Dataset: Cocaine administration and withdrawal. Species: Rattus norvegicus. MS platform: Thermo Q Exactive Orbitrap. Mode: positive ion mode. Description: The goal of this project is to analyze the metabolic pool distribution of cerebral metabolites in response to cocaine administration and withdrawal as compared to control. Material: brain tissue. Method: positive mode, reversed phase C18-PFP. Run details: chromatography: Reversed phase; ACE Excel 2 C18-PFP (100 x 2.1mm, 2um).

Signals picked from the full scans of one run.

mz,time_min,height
268.1,6.13,3.2e4
862.3,6.13,3.2e4
410.8,6.13,8.3e4
412.8,6.13,6.3e4
393.2,6.13,5.1e4
813.4,6.13,4.6e4
419.1,6.13,3.7e4
774.5,6.13,3.7e4
663.2,6.13,3.4e4
519.1,6.13,3.3e4
484.0,6.13,3.2e4
414.0,6.13,3.1e4
905.5,6.13,3.1e4
642.4,6.13,3.0e4
409.5,6.13,3.0e4
664.3,6.13,2.7e4
609.4,6.14,9.7e4
411.7,6.14,5.6e4
787.5,6.14,4.3e4
642.1,6.14,4.1e4
415.0,6.14,3.6e4
234.0,6.14,3.6e4
402.3,6.14,3.6e4
640.3,6.14,3.3e4
404.0,6.14,3.2e4
489.3,6.14,3.1e4
654.3,6.14,3.0e4
593.4,6.14,2.9e4
756.5,6.14,2.8e4
532.1,6.14,2.7e4
688.2,6.14,2.6e4
208.2,6.16,3.3e4
882.4,6.16,2.6e4
355.2,6.17,2.9e4
313.2,6.20,3.6e4
423.1,6.21,7.7e4
251.1,6.21,6.1e4
602.3,6.21,5.0e4
300.2,6.21,4.7e4
596.3,6.21,3.5e4
